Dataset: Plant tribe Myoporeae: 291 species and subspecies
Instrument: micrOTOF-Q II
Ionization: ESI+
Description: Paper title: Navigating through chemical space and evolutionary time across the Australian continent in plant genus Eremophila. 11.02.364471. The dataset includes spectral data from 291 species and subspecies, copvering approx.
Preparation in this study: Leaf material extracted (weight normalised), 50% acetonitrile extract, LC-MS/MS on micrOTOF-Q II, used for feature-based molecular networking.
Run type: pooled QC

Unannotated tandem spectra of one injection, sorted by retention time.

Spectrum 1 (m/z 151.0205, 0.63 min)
66.0194 [34] 68.9820 [100] 69.9828 [13] 70.9787 [11] 82.0137 [28] 86.9923 [35] 87.9943 [7] 96.9884 [11] 100.0258 [5] 105.0017 [8] 110.0090 [47] 111.0109 [7] 111.0433 [4] 112.0070 [4] 128.0196 [27] 129.0195 [3] 129.0522 [4] 130.0247 [4]

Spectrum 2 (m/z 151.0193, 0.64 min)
66.0188 [39] 68.0157 [5] 68.9819 [100] 69.9833 [13] 70.9797 [13] 82.0135 [21] 86.9926 [35] 87.9935 [5] 88.9915 [5] 96.9880 [10] 100.0251 [7] 105.0049 [4] 110.0085 [64] 111.0114 [6] 112.0040 [7] 128.0202 [35] 129.0213 [6] 146.0305 [4]

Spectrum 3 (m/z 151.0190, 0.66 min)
66.0185 [29] 67.0191 [4] 68.9818 [100] 69.9828 [17] 70.9792 [12] 82.0132 [27] 83.0137 [4] 86.9918 [29] 88.9890 [4] 96.9882 [15] 100.0245 [5] 105.0031 [6] 110.0088 [46] 111.0088 [7] 112.0107 [6] 128.0200 [27] 129.0231 [5] 130.0155 [4]

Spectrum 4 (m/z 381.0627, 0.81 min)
84.0949 [5] 195.0628 [5] 202.0594 [100] 203.0499 [13] 203.1018 [7] 204.0696 [8] 205.0895 [7] 293.1021 [11]

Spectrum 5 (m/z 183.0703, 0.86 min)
61.0284 [9] 69.0335 [100] 73.0298 [19] 77.0365 [8] 79.0534 [11] 81.0688 [6] 83.0501 [35] 85.0283 [40] 87.0427 [9] 91.0548 [41] 95.0514 [16] 99.0447 [12] 103.0371 [8] 111.0432 [8] 119.0526 [8] 123.0408 [18] 136.0753 [20] 137.0862 [11]

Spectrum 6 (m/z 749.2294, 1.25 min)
149.0586 [14] 163.0509 [6] 167.0697 [7] 177.0557 [10] 195.0660 [100] 196.0647 [6] 213.0766 [89] 214.0780 [11] 215.0877 [7] 376.1392 [5]

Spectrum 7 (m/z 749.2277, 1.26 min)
149.0623 [10] 163.0630 [9] 167.0666 [6] 177.0596 [9] 195.0667 [74] 196.0688 [19] 213.0777 [100] 214.0778 [12]

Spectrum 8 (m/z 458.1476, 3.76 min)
73.0260 [7] 85.0266 [87] 86.0350 [7] 91.0397 [7] 97.0282 [21] 103.0441 [9] 127.0381 [34] 134.0552 [6] 145.0489 [100] 146.0523 [7] 158.0644 [27] 163.0592 [52] 164.0693 [7] 176.0692 [7] 296.1126 [66] 297.1178 [12] 325.1065 [9] 325.1480 [6]

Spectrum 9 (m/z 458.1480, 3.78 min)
69.0341 [12] 85.0278 [90] 91.0355 [20] 97.0291 [10] 99.0453 [7] 109.0243 [6] 115.0393 [10] 127.0385 [38] 134.0566 [7] 144.0645 [7] 145.0501 [100] 158.0596 [18] 162.0635 [5] 163.0599 [61] 278.1161 [9] 296.1104 [64] 297.1242 [11] 325.1048 [7]

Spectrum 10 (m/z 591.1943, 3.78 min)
69.0361 [2] 85.0286 [33] 87.0405 [2] 91.0376 [3] 97.0290 [5] 99.0423 [3] 118.1529 [2] 127.0410 [16] 145.0492 [80] 146.0527 [5] 163.0599 [100] 164.0624 [9] 181.0679 [3] 289.0864 [2] 296.1133 [8] 297.1297 [2] 325.1133 [17] 458.1587 [5]

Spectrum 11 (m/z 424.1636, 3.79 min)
93.0684 [7] 95.0468 [4] 121.0653 [6] 139.0786 [5] 149.0592 [46] 150.0591 [5] 167.0705 [100] 167.1476 [3] 168.0790 [11]

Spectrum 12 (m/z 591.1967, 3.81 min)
85.0284 [33] 91.0376 [5] 97.0290 [4] 115.0445 [2] 127.0390 [18] 145.0495 [82] 146.0532 [8] 163.0592 [100] 164.0648 [6] 289.1082 [4] 296.1139 [9] 325.1140 [14] 326.1261 [3]

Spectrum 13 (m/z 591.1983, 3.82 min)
85.0278 [44] 91.0390 [5] 97.0291 [6] 109.0265 [4] 127.0385 [13] 145.0488 [91] 146.0543 [4] 163.0599 [100] 164.0645 [7] 165.0658 [2] 251.0921 [2] 296.1096 [8] 325.1093 [18] 326.1099 [5] 458.1940 [4]

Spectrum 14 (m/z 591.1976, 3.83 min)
85.0284 [30] 87.0435 [2] 91.0372 [3] 97.0269 [3] 109.0262 [2] 127.0392 [15] 145.0494 [65] 146.0540 [2] 163.0593 [100] 164.0651 [4] 289.0892 [3] 296.1117 [4] 325.1126 [9] 326.1166 [4] 458.1655 [4]

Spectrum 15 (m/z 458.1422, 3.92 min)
81.0351 [8] 85.0285 [100] 86.0307 [9] 87.0447 [6] 91.0389 [16] 97.0284 [21] 99.0434 [6] 109.0254 [9] 127.0397 [50] 145.0498 [86] 146.0519 [12] 158.0624 [9] 163.0596 [49] 164.0592 [10] 278.0996 [10] 296.1114 [83] 297.1179 [25] 325.1122 [12]

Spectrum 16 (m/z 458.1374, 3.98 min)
69.0326 [6] 85.0290 [74] 86.0320 [5] 87.0434 [6] 91.0382 [12] 97.0272 [19] 99.0441 [9] 109.0277 [8] 115.0412 [8] 127.0376 [41] 134.0612 [6] 145.0495 [100] 158.0635 [10] 163.0611 [43] 164.0611 [5] 176.0663 [6] 296.1115 [73] 297.1161 [8]

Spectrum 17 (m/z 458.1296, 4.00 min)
69.0323 [6] 73.0282 [6] 85.0279 [92] 86.0317 [5] 91.0401 [13] 97.0285 [17] 107.0497 [5] 109.0252 [5] 127.0387 [37] 134.0607 [12] 145.0490 [100] 146.0534 [8] 158.0645 [6] 163.0602 [38] 164.0585 [6] 296.1112 [72] 297.1105 [18] 325.1031 [5]

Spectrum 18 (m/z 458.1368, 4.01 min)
69.0330 [8] 73.0280 [7] 85.0283 [100] 86.0300 [5] 91.0405 [19] 97.0301 [13] 109.0272 [11] 127.0381 [47] 134.0584 [6] 145.0492 [94] 146.0579 [7] 158.0608 [12] 163.0585 [56] 163.1001 [7] 164.0699 [5] 278.1108 [5] 296.1116 [81] 297.1143 [12]

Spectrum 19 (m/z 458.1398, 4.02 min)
85.0278 [100] 87.0414 [5] 91.0386 [10] 97.0301 [19] 99.0441 [4] 103.0407 [7] 109.0287 [11] 115.0449 [5] 127.0396 [33] 134.0609 [7] 145.0491 [91] 146.0516 [11] 158.0589 [16] 163.0585 [59] 164.0641 [5] 176.0685 [5] 296.1123 [72] 297.1217 [7]

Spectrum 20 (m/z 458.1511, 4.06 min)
69.0314 [4] 85.0276 [89] 87.0441 [6] 91.0369 [14] 97.0296 [12] 103.0404 [5] 109.0277 [4] 127.0393 [40] 134.0619 [6] 145.0492 [100] 146.0516 [8] 158.0601 [16] 163.0609 [42] 164.0568 [4] 176.0710 [3] 278.1032 [5] 296.1147 [67] 297.1147 [12]

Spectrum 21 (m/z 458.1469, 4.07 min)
61.0273 [8] 69.0336 [9] 81.0331 [7] 85.0288 [87] 91.0394 [12] 97.0287 [13] 99.0443 [8] 109.0280 [6] 115.0402 [5] 127.0383 [27] 134.0589 [11] 145.0490 [100] 146.0528 [10] 158.0589 [9] 163.0610 [54] 278.1019 [8] 296.1116 [81] 297.1205 [14]

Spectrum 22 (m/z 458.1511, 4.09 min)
73.0266 [7] 85.0282 [100] 91.0393 [16] 97.0266 [18] 99.0415 [5] 107.0508 [5] 109.0268 [8] 127.0388 [30] 134.0600 [8] 145.0489 [99] 146.0532 [11] 158.0618 [11] 163.0600 [55] 176.0668 [5] 278.1006 [7] 296.1117 [81] 297.1151 [17] 458.1561 [6]

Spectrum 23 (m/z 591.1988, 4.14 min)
85.0283 [35] 91.0377 [6] 97.0295 [3] 127.0385 [13] 145.0490 [90] 146.0528 [4] 163.0596 [100] 164.0643 [5] 165.0639 [2] 289.0953 [3] 296.1106 [7] 325.1135 [15] 326.1219 [3] 458.1646 [2]

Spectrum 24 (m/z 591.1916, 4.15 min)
85.0279 [35] 86.0295 [2] 91.0394 [4] 97.0269 [5] 127.0388 [15] 145.0487 [83] 146.0546 [6] 163.0598 [100] 164.0617 [7] 289.0841 [2] 296.1095 [7] 325.1117 [17] 326.1186 [3] 458.1604 [2]

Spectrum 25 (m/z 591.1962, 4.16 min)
85.0283 [32] 86.0297 [3] 91.0383 [7] 97.0277 [5] 127.0391 [15] 145.0495 [78] 146.0533 [7] 163.0600 [100] 164.0630 [6] 289.0877 [3] 296.1126 [7] 325.1119 [16] 326.1169 [2] 458.1613 [3]

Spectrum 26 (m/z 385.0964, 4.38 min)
85.0264 [11] 87.0198 [6] 95.0851 [7] 99.0413 [6] 109.0324 [5] 127.0362 [12] 137.0590 [100] 138.0616 [6] 145.0499 [9] 147.0385 [5] 149.0970 [6] 159.0254 [13] 163.0416 [9] 201.0544 [4]

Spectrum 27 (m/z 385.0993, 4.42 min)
69.0362 [4] 81.0312 [3] 85.0316 [6] 95.0816 [4] 97.0275 [3] 99.0431 [5] 105.0186 [4] 109.0281 [8] 127.0413 [10] 135.1075 [3] 137.0591 [100] 138.0595 [10] 145.0522 [6] 159.0279 [12] 163.0361 [5] 195.1338 [3] 207.0580 [4] 207.1320 [4]

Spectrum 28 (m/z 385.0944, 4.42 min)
81.0361 [3] 85.0280 [11] 87.0050 [5] 97.0273 [3] 99.0491 [4] 105.0180 [7] 109.0255 [4] 123.0777 [4] 127.0377 [12] 133.0417 [3] 137.0596 [100] 138.0633 [22] 145.0506 [10] 147.0294 [4] 159.0282 [5] 163.0401 [4] 207.1317 [5] 231.0585 [3]

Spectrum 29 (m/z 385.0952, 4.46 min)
69.0340 [4] 73.0255 [4] 81.0348 [4] 85.0286 [10] 87.0047 [5] 99.0470 [3] 105.0229 [5] 107.0541 [3] 109.0312 [3] 127.0387 [11] 135.0421 [2] 137.0594 [100] 138.0622 [11] 145.0527 [3] 159.0267 [7] 165.0911 [3] 231.0518 [2]

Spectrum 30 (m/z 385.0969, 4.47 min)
69.0342 [2] 81.0335 [5] 85.0281 [13] 87.0085 [3] 97.0266 [5] 99.0466 [4] 105.0189 [5] 109.0263 [10] 127.0400 [10] 128.0342 [2] 137.0590 [100] 138.0641 [11] 145.0482 [5] 147.0235 [2] 159.0270 [7]

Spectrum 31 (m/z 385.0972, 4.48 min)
73.0354 [2] 85.0302 [9] 87.0066 [3] 97.0273 [3] 99.0435 [4] 105.0236 [4] 109.0268 [7] 127.0406 [10] 137.0593 [100] 138.0618 [12] 145.0444 [5] 159.0267 [7]

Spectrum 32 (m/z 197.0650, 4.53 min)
71.0133 [4] 77.0390 [5] 79.0541 [14] 81.0693 [100] 82.0758 [4] 91.0541 [4] 93.0682 [5] 95.0567 [5] 103.0535 [6] 105.0693 [26] 115.0527 [6] 133.0640 [17]

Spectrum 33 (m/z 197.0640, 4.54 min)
79.0563 [6] 81.0686 [100] 91.0554 [7] 93.0649 [5] 95.0911 [5] 103.0591 [6] 105.0313 [8] 105.0699 [43] 109.0605 [9] 133.0636 [24]

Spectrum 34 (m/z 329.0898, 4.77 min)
79.0514 [6] 95.0429 [4] 103.0546 [20] 107.0512 [7] 131.0499 [100] 132.0517 [15] 135.0440 [31] 136.0466 [4] 153.0590 [7] 163.0374 [23] 181.0521 [4] 229.0013 [4]

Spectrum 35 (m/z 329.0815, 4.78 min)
77.0515 [4] 103.0538 [18] 107.0455 [7] 123.0554 [5] 131.0482 [100] 132.0524 [12] 132.0821 [7] 135.0435 [28] 136.0525 [4] 163.0382 [18] 165.0464 [5] 181.0508 [4]

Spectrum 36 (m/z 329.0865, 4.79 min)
103.0520 [20] 107.0498 [10] 123.0492 [4] 131.0499 [100] 132.0690 [5] 135.0437 [42] 149.0766 [3] 163.0392 [18] 181.0505 [4] 316.0335 [4] 329.0879 [3]

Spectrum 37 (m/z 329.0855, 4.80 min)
79.0555 [6] 103.0537 [9] 107.0494 [8] 131.0482 [100] 132.0520 [8] 135.0433 [41] 163.0401 [15] 181.0575 [4] 213.0838 [3]

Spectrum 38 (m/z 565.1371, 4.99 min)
379.0788 [44] 397.0898 [29] 409.0949 [71] 410.0854 [25] 427.1008 [100] 428.1048 [27] 445.1217 [37] 457.1099 [33] 469.1140 [36] 481.1090 [47] 493.0971 [22] 499.1191 [33] 511.1230 [79] 512.1216 [31] 529.1288 [69] 530.1277 [31] 547.1458 [62] 548.1386 [24]

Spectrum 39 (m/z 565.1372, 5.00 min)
325.0756 [25] 355.0821 [26] 379.0780 [40] 397.0910 [32] 409.0851 [84] 427.1056 [100] 428.0963 [30] 445.1083 [38] 457.1072 [37] 469.1124 [47] 481.1106 [39] 493.1119 [32] 499.1239 [38] 511.1178 [74] 512.1284 [24] 529.1328 [70] 547.1412 [58] 565.1427 [24]

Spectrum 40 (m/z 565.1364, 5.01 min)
337.0671 [23] 379.0755 [42] 391.0787 [18] 397.0950 [26] 409.0939 [85] 427.0991 [100] 428.0962 [23] 445.1077 [32] 457.1108 [31] 469.1149 [26] 481.1110 [34] 493.1057 [28] 499.1238 [41] 511.1220 [63] 512.1383 [24] 529.1348 [76] 530.1422 [30] 547.1456 [44]

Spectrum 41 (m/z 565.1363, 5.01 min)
379.0779 [45] 391.0820 [16] 397.0926 [23] 409.0905 [73] 427.1033 [100] 428.0974 [27] 439.0982 [19] 445.1104 [25] 457.1097 [26] 469.1044 [28] 481.1129 [25] 493.1142 [24] 499.1223 [38] 511.1234 [57] 512.1246 [28] 529.1301 [74] 530.1436 [21] 547.1406 [45]

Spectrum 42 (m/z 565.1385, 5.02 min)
325.0738 [18] 379.0878 [37] 391.0778 [26] 409.0945 [100] 427.1036 [94] 428.1042 [29] 445.1103 [31] 457.1103 [19] 469.1142 [21] 475.1110 [27] 481.1140 [40] 499.1200 [56] 511.1223 [84] 512.1201 [27] 529.1286 [76] 530.1252 [34] 547.1403 [63] 548.1503 [23]

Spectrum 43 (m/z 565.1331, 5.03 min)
325.0724 [20] 379.0821 [32] 391.0812 [24] 397.0959 [19] 409.0888 [86] 410.1043 [22] 427.1035 [100] 428.1071 [29] 445.1123 [33] 457.1071 [20] 481.1143 [33] 499.1300 [43] 511.1191 [87] 512.1200 [23] 529.1310 [67] 530.1320 [28] 547.1430 [40] 565.1389 [25]

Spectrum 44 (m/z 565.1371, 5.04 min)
379.0788 [28] 391.0786 [22] 397.0922 [21] 409.0893 [100] 427.0996 [96] 428.1076 [36] 439.1045 [15] 445.1040 [23] 457.1013 [19] 469.1122 [23] 481.1170 [40] 493.1087 [28] 499.1206 [39] 511.1250 [82] 512.1296 [25] 529.1323 [67] 530.1335 [21] 547.1469 [40]

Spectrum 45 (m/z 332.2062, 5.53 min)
69.0340 [18] 118.0658 [100] 119.0765 [25] 123.1138 [19] 131.0516 [25] 144.0796 [17] 146.0947 [33] 162.0886 [26] 174.0838 [17] 192.1031 [51] 296.1977 [29] 314.2073 [46] 315.2176 [24] 316.2072 [15]

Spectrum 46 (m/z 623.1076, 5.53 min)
85.0253 [5] 271.0596 [100] 272.0629 [13] 317.0598 [6] 447.0984 [12] 479.1208 [4]

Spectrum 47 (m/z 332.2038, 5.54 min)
69.0344 [30] 81.0672 [29] 118.0637 [50] 119.0816 [47] 120.0756 [26] 131.0482 [53] 146.0942 [34] 162.0891 [29] 164.1125 [30] 174.0905 [25] 192.1041 [39] 255.9747 [26] 256.1540 [24] 282.9903 [24] 284.1961 [29] 296.1962 [34] 314.2083 [100] 315.2102 [31]

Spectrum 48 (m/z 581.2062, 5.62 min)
99.0416 [5] 161.0574 [39] 162.0568 [4] 167.0723 [13] 177.0636 [4] 191.0684 [5] 193.0850 [100] 194.0921 [10] 209.0802 [22] 210.0800 [4] 251.1454 [4] 386.7570 [4] 387.1452 [6] 403.1588 [6] 403.2078 [4] 404.1559 [4] 515.8553 [4] 579.2004 [8]

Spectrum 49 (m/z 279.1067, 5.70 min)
97.0286 [100] 105.0692 [51] 117.0702 [29] 118.0767 [44] 119.0851 [50] 121.0637 [22] 135.0796 [31] 143.0846 [21] 145.0643 [31] 146.0730 [78] 149.0595 [20] 163.0758 [34] 164.0827 [37] 169.1010 [57] 187.1104 [24] 197.0953 [61] 215.1075 [23] 225.0914 [23]

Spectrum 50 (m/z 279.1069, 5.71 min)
91.0548 [32] 97.0283 [95] 105.0693 [49] 107.0850 [25] 117.0696 [29] 118.0785 [32] 119.0846 [52] 135.0806 [28] 145.0642 [43] 146.0724 [100] 156.0918 [24] 159.1168 [25] 163.0747 [34] 164.0825 [29] 169.1012 [71] 187.1117 [24] 197.0962 [66] 215.1053 [31]

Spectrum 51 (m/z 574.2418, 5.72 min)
261.1118 [46] 262.1147 [5] 279.1213 [100] 280.1239 [16] 281.1249 [2] 296.1469 [5]

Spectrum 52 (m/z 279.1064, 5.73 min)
91.0539 [28] 97.0283 [100] 105.0690 [43] 117.0696 [29] 118.0773 [35] 119.0853 [55] 121.0649 [23] 135.0805 [25] 145.0647 [33] 146.0727 [89] 149.0590 [23] 163.0758 [31] 164.0822 [25] 169.1015 [67] 187.1125 [20] 197.0951 [62] 215.1076 [22] 225.0891 [26]

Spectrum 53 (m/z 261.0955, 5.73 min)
91.0565 [29] 97.0279 [41] 105.0692 [41] 117.0684 [47] 118.0777 [50] 119.0848 [70] 121.0654 [23] 129.0662 [24] 141.0703 [21] 145.0658 [43] 146.0734 [100] 147.0759 [22] 149.0579 [25] 154.0753 [23] 164.0840 [27] 169.1000 [65] 182.0740 [35] 197.0971 [27]

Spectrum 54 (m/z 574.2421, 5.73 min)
243.0982 [2] 261.1098 [33] 262.1146 [9] 279.1218 [100] 279.2256 [2] 280.1256 [18] 281.1236 [2] 296.1511 [7]

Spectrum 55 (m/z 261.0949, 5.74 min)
91.0541 [28] 93.0711 [14] 97.0292 [32] 105.0691 [30] 117.0689 [51] 118.0766 [38] 119.0864 [45] 131.0837 [15] 133.0719 [14] 145.0662 [26] 146.0727 [100] 149.0580 [24] 154.0776 [18] 156.0928 [20] 159.1119 [18] 164.0828 [21] 169.1019 [32] 197.0978 [20]

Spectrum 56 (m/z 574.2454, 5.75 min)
261.1115 [36] 262.1146 [6] 279.1218 [100] 280.1263 [17] 296.1493 [6]

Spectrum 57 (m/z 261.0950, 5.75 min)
91.0542 [31] 93.0716 [19] 97.0278 [37] 105.0691 [49] 117.0709 [33] 118.0784 [39] 119.0849 [78] 121.0644 [23] 131.0493 [27] 141.0680 [24] 145.0665 [34] 146.0703 [100] 149.0598 [22] 159.1149 [21] 164.0809 [23] 169.1006 [47] 182.0688 [20] 197.0952 [26]

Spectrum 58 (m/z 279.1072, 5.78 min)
91.0546 [26] 97.0285 [100] 105.0703 [39] 117.0696 [29] 118.0771 [36] 119.0855 [49] 121.0650 [21] 135.0795 [31] 145.0653 [37] 146.0723 [89] 147.0788 [20] 163.0745 [33] 164.0827 [27] 169.1013 [66] 187.1101 [22] 197.0963 [52] 215.1088 [20] 225.0901 [21]

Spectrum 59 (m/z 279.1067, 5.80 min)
91.0545 [23] 97.0288 [98] 105.0698 [44] 107.0850 [23] 117.0695 [28] 118.0775 [32] 119.0849 [56] 121.0644 [25] 135.0800 [30] 145.0638 [47] 146.0725 [100] 163.0749 [38] 164.0831 [34] 169.1015 [63] 187.1098 [24] 197.0961 [62] 215.1062 [25] 225.0898 [24]

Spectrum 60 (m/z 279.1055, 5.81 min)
79.0537 [21] 91.0543 [24] 97.0279 [100] 105.0691 [42] 107.0850 [21] 117.0694 [35] 118.0765 [34] 119.0849 [52] 121.0642 [26] 135.0802 [27] 145.0649 [42] 146.0720 [94] 149.0597 [23] 163.0750 [38] 164.0837 [31] 169.1019 [56] 197.0959 [57] 215.1055 [24]

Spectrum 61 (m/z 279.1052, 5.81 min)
91.0537 [24] 97.0288 [100] 105.0695 [50] 117.0702 [29] 118.0764 [35] 119.0850 [55] 121.0646 [23] 135.0806 [31] 145.0644 [50] 146.0719 [88] 149.0598 [23] 159.1172 [24] 163.0742 [36] 164.0825 [30] 169.1001 [68] 187.1104 [23] 197.0957 [58] 215.1060 [27]

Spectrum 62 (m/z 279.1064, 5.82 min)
91.0550 [23] 97.0282 [100] 105.0695 [42] 117.0700 [31] 118.0771 [39] 119.0854 [53] 121.0650 [22] 135.0788 [27] 145.0643 [39] 146.0721 [93] 147.0783 [27] 159.1161 [21] 163.0775 [26] 164.0833 [27] 169.1010 [73] 197.0955 [70] 215.1063 [23] 225.0896 [24]

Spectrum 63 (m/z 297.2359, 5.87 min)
97.0284 [39] 117.0712 [12] 121.0623 [13] 133.0643 [13] 135.0823 [19] 145.0593 [14] 146.0708 [43] 149.0561 [17] 163.0761 [17] 164.0847 [35] 169.1002 [27] 180.1743 [100] 181.1738 [17] 187.1113 [14] 197.0994 [29] 215.1065 [23] 243.1014 [25] 261.1129 [34]

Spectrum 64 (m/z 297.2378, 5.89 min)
97.0298 [21] 105.0742 [10] 111.0430 [9] 118.0826 [8] 135.0821 [12] 146.0728 [22] 147.0793 [8] 163.0770 [17] 164.0827 [17] 169.1010 [15] 171.1161 [11] 180.1749 [100] 181.1787 [14] 197.0982 [18] 215.1119 [16] 225.0921 [12] 243.1016 [18] 261.1075 [17]

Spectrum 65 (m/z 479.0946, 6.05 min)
97.0288 [3] 145.0309 [5] 163.0388 [100] 164.0419 [18] 263.0946 [3] 285.1444 [6] 307.0810 [4] 316.0904 [3] 317.0655 [77] 318.0696 [25] 325.1014 [19] 326.0974 [4] 359.2997 [3]

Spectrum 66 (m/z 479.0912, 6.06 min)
85.0275 [4] 97.0279 [4] 127.0922 [3] 163.0404 [100] 164.0373 [9] 165.0438 [5] 181.0572 [5] 288.0574 [5] 317.0658 [72] 318.0704 [15] 319.0618 [4] 325.0901 [16] 326.1119 [3]

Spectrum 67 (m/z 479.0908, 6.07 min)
71.0520 [4] 85.0307 [4] 163.0387 [42] 163.1260 [3] 164.0401 [4] 283.0760 [3] 317.0655 [100] 317.1525 [5] 317.2097 [3] 318.0688 [18] 325.0919 [13]

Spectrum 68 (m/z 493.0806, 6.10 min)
315.0487 [8] 317.0633 [100] 318.0657 [24] 319.0618 [5]

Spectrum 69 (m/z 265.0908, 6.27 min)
115.0529 [21] 117.0682 [38] 118.0840 [8] 127.0606 [9] 145.0640 [94] 146.0683 [9] 147.1155 [8] 155.0601 [15] 156.0566 [19] 173.0584 [100] 174.0599 [22] 175.0781 [11] 190.0615 [44] 191.0683 [8] 202.0607 [9] 205.0884 [13] 217.0864 [58] 218.0910 [9]

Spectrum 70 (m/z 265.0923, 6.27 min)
115.0573 [12] 117.0707 [35] 128.0581 [7] 129.0710 [8] 145.0649 [86] 146.0681 [8] 147.0769 [12] 155.0612 [10] 156.0592 [8] 173.0609 [100] 174.0679 [11] 175.0712 [7] 190.0614 [46] 202.0628 [7] 203.0697 [25] 205.0865 [27] 217.0850 [48] 218.0859 [20]

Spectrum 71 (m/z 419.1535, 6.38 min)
81.0330 [11] 107.0506 [12] 145.0634 [20] 167.0706 [58] 173.0585 [81] 187.0726 [18] 190.0603 [22] 203.0715 [12] 205.0866 [100] 206.0868 [18] 207.0612 [11] 217.0851 [64] 235.0959 [29] 247.0897 [31] 265.1050 [13] 315.0832 [22] 330.1071 [46] 383.1438 [15]

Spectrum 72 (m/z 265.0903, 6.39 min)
115.0530 [14] 117.0685 [27] 131.0817 [6] 145.0637 [94] 146.0688 [9] 147.0765 [9] 155.0586 [20] 156.0541 [6] 159.0827 [6] 173.0591 [100] 174.0625 [17] 190.0627 [49] 191.0669 [11] 202.0571 [10] 203.0680 [11] 204.0765 [7] 205.0844 [23] 217.0861 [62]

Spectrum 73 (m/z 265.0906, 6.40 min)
107.0803 [6] 115.0548 [17] 117.0680 [45] 143.0446 [7] 145.0674 [74] 146.0652 [11] 155.0605 [16] 156.0582 [11] 157.0593 [6] 173.0606 [100] 174.0651 [12] 190.0630 [62] 191.0690 [7] 202.0517 [8] 203.0724 [13] 205.0831 [20] 217.0848 [44] 218.0883 [7]

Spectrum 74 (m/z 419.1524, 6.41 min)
167.0696 [64] 173.0595 [49] 174.0595 [12] 187.0709 [8] 190.0649 [11] 203.0677 [18] 205.0860 [100] 206.0887 [14] 217.0868 [58] 218.0871 [11] 235.0945 [18] 247.0971 [17] 265.1075 [11] 315.0877 [15] 330.1092 [55] 331.1106 [14] 343.1137 [12] 383.1456 [14]
